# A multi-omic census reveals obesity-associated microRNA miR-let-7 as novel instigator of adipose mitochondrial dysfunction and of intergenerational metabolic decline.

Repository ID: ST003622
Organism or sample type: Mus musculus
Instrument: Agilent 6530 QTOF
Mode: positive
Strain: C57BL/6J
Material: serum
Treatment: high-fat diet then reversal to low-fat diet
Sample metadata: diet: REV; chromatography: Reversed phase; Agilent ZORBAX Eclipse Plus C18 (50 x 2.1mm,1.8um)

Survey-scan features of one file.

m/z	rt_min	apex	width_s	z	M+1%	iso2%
163.060	1.35	6.9e2	4	-	-	-
176.053	1.35	2.0e3	3	-	-	-
333.138	1.35	1.4e3	2	-	-	-
275.026	1.36	3.4e3	2	-	-	-
178.992	1.36	1.5e3	2	-	-	-
347.021	1.36	1.2e3	3	-	-	-
418.988	1.36	1.1e3	2	-	-	-
387.043	1.36	9.6e2	2	-	-	-
190.119	1.37	3.5e3	2	-	-	-
325.014	1.37	1.7e3	3	-	-	-
373.055	1.37	1.4e3	2	-	-	-
332.961	1.37	1.1e3	2	-	-	-
346.127	1.37	8.7e2	2	-	-	-
286.931	1.37	7.6e2	1	-	-	-
578.118	1.37	3.8e3	2	1	26	-
160.059	1.37	3.4e3	2	-	-	-
404.176	1.37	1.8e3	3	1	40	-
198.092	1.37	1.3e3	3	-	-	-
246.056	1.37	7.9e2	2	-	-	-
276.013	1.37	7.3e2	3	-	-	-
202.028	1.37	7.0e2	4	-	-	-
600.101	1.38	1.3e3	2	-	-	-
185.982	1.38	8.5e2	2	-	-	-
272.952	1.38	8.0e2	2	-	-	-
192.964	1.38	7.3e2	3	-	-	-
177.003	1.38	1.6e3	2	-	-	-
89.507	1.38	1.5e3	4	-	-	-
339.088	1.38	1.3e3	2	-	-	-
150.976	1.38	1.3e3	3	-	-	-
158.116	1.38	1.2e3	3	-	-	-
226.090	1.38	1.2e3	2	-	-	-
164.923	1.38	1.2e3	2	-	-	-
273.085	1.39	4.2e3	2	-	-	-
63.045	1.39	2.9e3	2	-	-	-
140.068	1.39	2.8e3	2	-	-	-
233.984	1.39	2.8e3	2	-	-	-
110.034	1.39	2.2e3	2	-	-	-
311.040	1.39	2.1e3	2	-	-	-
61.011	1.39	2.0e3	3	-	-	-
181.069	1.39	1.8e3	3	-	-	-
143.119	1.39	1.3e3	3	-	-	-
196.983	1.39	9.0e2	1	-	-	-
172.041	1.39	4.0e3	2	-	-	-
172.959	1.39	2.0e3	5	-	-	-
320.099	1.39	2.0e3	1	-	-	-
348.070	1.39	1.5e3	9	-	-	-
119.035	1.39	1.3e3	2	-	-	-
174.036	1.39	1.1e3	3	-	-	-
45.035	1.39	8.9e2	3	-	-	-
185.987	1.39	8.8e2	2	-	-	-
219.023	1.39	8.3e2	2	-	-	-
98.984	1.40	3.4e3	5	-	-	-
126.022	1.40	2.5e3	6	-	-	-
200.034	1.40	1.7e3	1	-	-	-
356.954	1.40	9.0e2	3	-	-	-
257.088	1.40	8.4e2	3	-	-	-
171.030	1.40	8.0e2	2	-	-	-
214.055	1.40	7.1e2	5	-	-	-
405.028	1.40	2.2e3	4	-	-	-
472.989	1.40	1.6e3	2	-	-	-
186.075	1.40	1.3e3	10	-	-	-
311.126	1.40	8.8e2	2	-	-	-
127.039	1.40	7.5e2	5	-	-	-
163.114	1.40	7.1e2	5	-	-	-
351.055	1.41	3.0e3	2	-	-	-
74.061	1.41	1.6e3	2	-	-	-
901.003	1.41	1.1e3	3	-	-	-
250.114	1.41	1.1e3	2	-	-	-
450.121	1.41	9.0e2	2	-	-	-
242.986	1.41	6.8e2	2	-	-	-
665.015	1.42	3.8e3	3	1	27	-
212.009	1.42	2.7e3	2	2	26	-
491.087	1.42	1.8e3	2	-	-	-
548.978	1.42	1.5e3	3	-	-	-
623.026	1.42	1.3e3	3	-	-	-
43.018	1.42	1.3e3	3	-	-	-
436.981	1.42	1.2e3	3	-	-	-
187.107	1.42	1.2e3	2	-	-	-
910.960	1.42	1.0e3	3	1	37	-
888.983	1.42	8.1e2	2	-	-	-
615.036	1.42	4.2e3	3	-	-	-
469.106	1.42	4.2e3	3	1	26	16
252.973	1.42	4.0e3	4	-	-	-
111.008	1.42	3.0e3	3	-	-	-
175.117	1.42	2.9e3	7	-	-	-
431.010	1.42	1.9e3	2	-	-	-
408.037	1.42	1.7e3	3	-	-	-
258.111	1.42	1.3e3	2	-	-	-
879.022	1.42	1.3e3	3	1	42	-
433.979	1.42	1.1e3	2	-	-	-
680.989	1.42	1.1e3	3	-	-	-
415.966	1.42	7.9e2	2	-	-	-
673.965	1.42	7.7e2	1	-	-	-
859.018	1.42	7.7e2	2	-	-	-
309.040	1.42	7.3e2	3	-	-	-
68.997	1.42	7.2e2	5	-	-	-
460.962	1.43	3.5e3	3	1	21	15
211.064	1.43	2.9e3	3	-	-	-
423.008	1.43	2.7e3	3	-	-	-
674.973	1.43	2.0e3	2	-	-	-
637.015	1.43	1.9e3	2	1	33	-
176.106	1.43	1.3e3	5	-	-	-
235.001	1.43	1.3e3	3	-	-	-
658.998	1.43	1.2e3	3	1	35	39
652.989	1.43	1.1e3	2	-	-	-
603.068	1.43	8.5e2	4	-	-	-
133.930	1.43	7.2e2	4	-	-	-
427.015	1.43	2.2e3	5	-	-	-
444.997	1.43	1.9e3	3	-	-	-
136.508	1.43	1.7e3	4	-	-	-
452.007	1.43	1.1e3	3	-	-	-
427.090	1.43	1.0e3	3	-	-	-
178.124	1.43	8.3e2	6	-	-	-
395.074	1.43	7.6e2	3	-	-	-
528.091	1.43	7.0e2	3	-	-	-
158.153	1.44	2.2e3	3	-	-	-
272.009	1.44	1.4e3	4	-	-	-
186.078	1.44	1.2e3	3	-	-	-
118.173	1.44	1.1e3	11	-	-	-
178.121	1.44	1.0e3	10	-	-	-
172.956	1.44	2.9e3	6	-	-	-
42.035	1.44	9.9e2	6	-	-	-
263.075	1.44	9.1e2	5	-	-	-
335.975	1.44	9.1e2	4	-	-	-
258.981	1.45	1.5e3	2	-	-	-
96.045	1.45	1.4e3	2	-	-	-
206.030	1.45	1.2e3	6	-	-	-
442.001	1.45	9.5e2	2	-	-	-
256.033	1.45	8.2e2	4	-	-	-
110.067	1.45	7.4e2	5	-	-	-
126.053	1.45	3.9e3	2	-	-	-
198.036	1.45	2.4e3	3	-	-	-
511.256	1.45	2.4e3	3	2	54	-
131.930	1.45	1.7e3	6	-	-	-
103.039	1.45	1.6e3	5	-	-	-
176.052	1.45	1.5e3	2	-	-	-
335.173	1.45	1.1e3	2	-	-	-
185.038	1.45	1.1e3	3	-	-	-
262.997	1.45	8.7e2	5	-	-	-
158.040	1.45	7.8e2	2	-	-	-
155.039	1.45	7.7e2	4	-	-	-
150.979	1.45	7.4e2	3	-	-	-
341.175	1.46	4.0e3	2	3	52	-
341.505	1.46	2.4e3	2	-	-	-
397.057	1.46	1.2e3	5	-	-	-
174.954	1.46	1.1e3	8	-	-	-
295.069	1.46	1.0e3	3	-	-	-
130.526	1.46	8.5e2	2	-	-	-
304.912	1.46	8.1e2	2	-	-	-
166.085	1.46	3.1e3	2	-	-	-
193.114	1.46	1.7e3	2	-	-	-
198.093	1.46	1.3e3	4	-	-	-
140.066	1.46	1.3e3	1	-	-	-
124.091	1.46	7.9e2	2	-	-	-
88.075	1.46	7.1e2	7	-	-	-
193.066	1.47	2.3e3	2	2	22	-
218.138	1.47	1.8e3	2	-	-	-
174.033	1.47	1.7e3	4	-	-	-
133.029	1.47	1.3e3	3	-	-	-
202.029	1.47	1.1e3	3	-	-	-
136.056	1.47	1.0e3	4	-	-	-
959.963	1.47	7.5e2	15	-	-	-
291.127	1.48	1.3e3	2	-	-	-
334.045	1.48	4.2e3	2	-	-	-
657.121	1.48	4.2e3	4	1	33	27
151.053	1.48	1.0e3	4	-	-	-
167.012	1.48	7.8e2	3	-	-	-
245.066	1.48	7.4e2	4	-	-	-
319.063	1.49	3.2e3	1	2	27	-
179.048	1.49	1.4e3	3	-	-	-
220.126	1.49	1.1e3	7	-	-	-
231.145	1.49	9.6e2	4	-	-	-
420.197	1.49	9.1e2	2	-	-	-
294.099	1.49	9.0e2	3	-	-	-
269.567	1.49	8.9e2	3	-	-	-
296.106	1.49	3.4e3	2	1	15	-
139.050	1.49	3.0e3	2	-	-	-
205.127	1.49	3.0e3	7	-	-	-
538.124	1.49	2.2e3	2	-	-	-
625.138	1.49	1.4e3	3	2	67	-
666.074	1.49	1.4e3	4	-	-	-
689.058	1.49	1.3e3	3	-	-	-
711.119	1.49	1.2e3	4	-	-	-
381.091	1.49	1.0e3	4	-	-	-
318.073	1.49	9.9e2	2	-	-	-
733.100	1.49	8.2e2	3	-	-	-
252.089	1.49	7.3e2	2	-	-	-
727.137	1.49	7.0e2	3	-	-	-
275.569	1.50	3.8e3	3	-	-	-
355.074	1.50	3.7e3	3	1	21	-
241.155	1.50	2.9e3	20	-	-	-
409.083	1.50	2.4e3	2	-	-	-
924.009	1.50	1.3e3	5	-	-	-
242.563	1.50	1.2e3	3	-	-	-
335.046	1.50	1.1e3	3	-	-	-
278.151	1.50	8.2e2	2	-	-	-
421.081	1.50	7.9e2	3	-	-	-
109.076	1.50	7.2e2	7	-	-	-
326.058	1.50	3.5e3	4	2	32	-
298.571	1.50	2.5e3	3	-	-	-
